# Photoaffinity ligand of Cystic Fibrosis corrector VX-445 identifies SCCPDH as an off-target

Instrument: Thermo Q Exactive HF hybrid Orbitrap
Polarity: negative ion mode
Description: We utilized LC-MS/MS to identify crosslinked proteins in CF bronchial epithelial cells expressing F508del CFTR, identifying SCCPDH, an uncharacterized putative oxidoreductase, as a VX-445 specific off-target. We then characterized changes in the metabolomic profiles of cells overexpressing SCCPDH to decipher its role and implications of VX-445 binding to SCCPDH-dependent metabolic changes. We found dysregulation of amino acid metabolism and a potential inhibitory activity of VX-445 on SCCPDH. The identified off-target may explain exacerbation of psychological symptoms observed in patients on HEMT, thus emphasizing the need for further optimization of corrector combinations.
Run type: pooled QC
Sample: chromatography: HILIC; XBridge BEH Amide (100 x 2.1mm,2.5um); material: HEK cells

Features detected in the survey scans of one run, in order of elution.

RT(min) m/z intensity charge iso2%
1.60 157.050 4.4e4 - -
1.65 117.055 2.0e5 - -
1.66 241.989 3.3e4 - -
1.66 101.024 1.7e5 - -
1.67 131.071 1.8e5 1 -
1.67 355.020 5.6e4 - -
1.67 273.017 5.1e4 - -
1.68 353.004 2.8e4 - -
1.68 742.542 5.3e4 - -
1.69 106.041 1.6e5 - -
1.69 437.023 4.2e4 - -
1.69 192.989 3.6e4 - -
1.69 245.103 1.5e5 - -
1.69 337.029 3.4e4 - -
1.69 356.999 3.2e4 - -
1.69 200.998 2.9e4 - -
1.69 700.531 2.7e4 - -
1.70 164.035 7.6e4 - -
1.70 165.055 3.1e4 - -
1.70 804.579 1.4e5 1 14
1.70 716.526 5.1e4 1 -
1.70 455.014 3.6e4 - -
1.70 831.598 2.9e4 - -
1.71 405.017 5.0e4 - -
1.71 73.029 9.5e4 - -
1.71 469.029 3.0e4 - -
1.71 185.962 2.8e4 - -
1.72 830.595 5.2e4 - -
1.72 172.097 3.4e4 - -
1.72 71.014 6.0e4 - -
1.72 358.995 3.1e4 - -
1.72 369.036 2.7e4 - -
1.73 144.923 3.6e4 - -
1.73 194.988 3.5e4 - -
1.73 243.078 4.0e4 - -
1.73 186.998 3.6e4 - -
1.73 465.018 3.3e4 - -
1.73 233.004 3.1e4 - -
1.73 219.087 4.3e4 - -
1.73 203.092 3.6e4 - -
1.73 417.017 2.7e4 - -
1.74 106.041 1.3e5 - -
1.74 243.087 3.0e4 - -
1.74 187.061 1.3e5 - -
1.74 129.019 9.7e4 - -
1.74 231.081 4.4e4 - -
1.74 305.023 3.8e4 - -
1.74 125.060 3.1e4 - -
1.75 152.996 4.4e4 - -
1.75 286.996 3.1e4 - -
1.75 231.087 4.3e4 - -
1.75 368.999 4.0e4 - -
1.75 99.926 3.0e4 - -
1.76 87.045 6.0e4 - -
1.76 199.007 4.2e4 - -
1.76 323.107 3.0e4 - -
1.76 83.025 2.0e5 - -
1.76 146.057 6.8e4 - -
1.76 273.098 3.9e4 - -
1.76 356.973 3.4e4 - -
1.76 487.020 3.3e4 - -
1.76 197.093 2.8e4 - -
1.76 302.991 2.7e4 - -
1.76 171.012 1.1e5 - -
1.76 553.214 7.7e4 1 -
1.76 503.195 6.9e4 1 -
1.76 202.087 6.0e4 - -
1.76 145.051 5.5e4 - -
1.76 567.097 3.2e4 - -
1.76 136.862 3.0e4 - -
1.76 782.640 2.8e4 1 -
1.77 291.099 2.7e5 1 5
1.77 490.188 1.8e5 - -
1.77 302.985 1.0e5 - -
1.77 99.045 3.8e4 - -
1.77 211.105 3.6e4 - -
1.77 229.072 3.6e4 - -
1.77 232.932 3.4e4 - -
1.77 252.994 3.2e4 - -
1.77 103.040 2.8e5 - -
1.77 513.176 9.4e4 - -
1.77 506.289 6.0e4 - -
1.77 267.076 3.7e4 - -
1.77 432.027 3.5e4 - -
1.77 235.003 3.2e4 - -
1.77 223.020 2.7e4 - -
1.78 115.003 9.7e4 - -
1.78 345.019 9.2e4 - -
1.78 323.014 7.8e4 - -
1.78 747.568 6.1e4 - -
1.78 285.001 5.3e4 - -
1.78 317.007 5.2e4 - -
1.78 248.092 6.7e4 - -
1.78 331.023 2.8e4 - -
1.79 281.070 9.3e4 - -
1.79 82.954 8.4e4 - -
1.79 187.941 8.1e4 - -
1.79 124.991 4.6e4 - -
1.79 267.010 4.3e4 - -
1.79 301.012 3.5e4 - -
1.79 154.992 3.4e4 - -
1.79 391.024 3.1e4 - -
1.79 202.993 3.1e4 - -
1.79 174.998 2.8e4 - -
1.79 759.279 2.8e4 - -
1.79 117.055 1.8e5 - -
1.79 748.571 3.6e4 - -
1.79 299.016 3.4e4 - -
1.79 283.067 3.3e4 - -
1.79 515.015 3.2e4 - -
1.79 447.028 2.9e4 - -
1.80 375.157 3.6e4 - -
1.80 180.033 3.6e4 - -
1.80 96.960 3.2e4 - -
1.80 526.166 3.0e4 - -
1.80 491.099 2.8e4 - -
1.80 354.053 4.8e4 - -
1.80 84.951 4.1e4 - -
1.80 308.089 2.8e4 - -
1.80 106.041 8.6e4 - -
1.80 153.981 3.5e4 - -
1.81 313.081 6.4e4 - -
1.81 193.070 7.6e4 - -
1.81 438.168 5.9e4 1 -
1.81 415.101 2.8e4 - -
1.81 338.989 2.8e4 - -
1.82 204.981 3.3e4 - -
1.82 226.987 7.2e4 - -
1.82 280.974 3.2e4 - -
1.83 74.025 3.0e4 - -
1.84 353.049 2.4e5 - -
1.84 170.045 3.4e4 - -
1.84 136.862 3.7e4 - -
1.85 150.988 5.2e4 - -
1.85 342.088 3.8e4 - -
1.85 162.838 3.2e4 - -
1.86 117.055 2.8e5 - -
1.86 215.005 1.1e5 - -
1.86 144.066 5.2e4 - -
1.86 160.841 3.3e4 - -
1.87 168.999 1.5e5 - -
1.87 189.076 2.8e4 - -
1.87 141.867 3.3e4 - -
1.88 187.861 8.3e4 - -
1.88 189.858 5.8e4 - -
1.88 197.808 5.7e4 - -
1.88 195.810 4.4e4 - -
1.88 199.805 2.9e4 - -
1.89 173.045 4.2e4 - -
1.91 136.862 3.4e4 - -
1.91 158.082 1.1e5 - -
1.91 201.997 5.1e4 - -
1.92 236.093 8.0e4 - -
1.92 136.862 3.5e4 - -
1.93 245.903 8.3e4 - -
1.93 233.934 6.3e4 - -
1.93 298.930 6.1e4 - -
1.94 99.009 1.6e5 - -
1.94 216.944 5.8e4 - -
1.94 190.993 3.0e4 - -
1.94 110.975 2.6e5 - -
1.94 106.041 2.4e5 - -
1.94 171.066 1.5e5 - -
1.94 146.987 4.0e4 - -
1.95 127.076 4.5e4 - -
1.95 149.912 3.3e4 - -
1.96 245.903 1.1e5 - -
1.96 178.050 7.1e4 - -
1.96 248.080 3.6e4 - -
1.96 247.899 4.9e4 - -
1.96 243.906 4.3e4 - -
1.96 242.896 4.1e4 - -
1.97 134.894 3.9e4 - -
1.97 197.906 3.7e4 - -
1.97 165.019 9.5e4 - -
1.97 497.168 4.6e4 1 -
1.97 110.975 2.3e5 - -
1.97 159.886 4.9e4 - -
1.97 121.029 3.0e4 - -
1.98 161.913 9.9e4 - -
1.98 248.893 4.7e4 - -
1.98 186.905 2.8e4 - -
1.98 93.046 1.6e5 - -
1.98 106.041 1.1e5 - -
1.99 248.922 1.0e5 - -
1.99 231.943 4.7e4 - -
1.99 137.035 2.5e5 1 -
1.99 239.904 1.8e5 - -
1.99 89.024 1.8e5 - -
1.99 246.895 9.4e4 - -
1.99 265.912 2.7e4 - -
2.00 249.892 9.3e4 - -
2.00 213.916 6.4e4 - -
2.00 115.920 3.9e4 - -
2.01 240.902 2.5e5 - -
2.01 103.920 1.8e5 - -
2.01 244.897 1.5e5 - -
2.01 193.910 3.6e4 - -
2.02 316.921 3.2e4 - -
2.02 336.879 2.9e4 - -
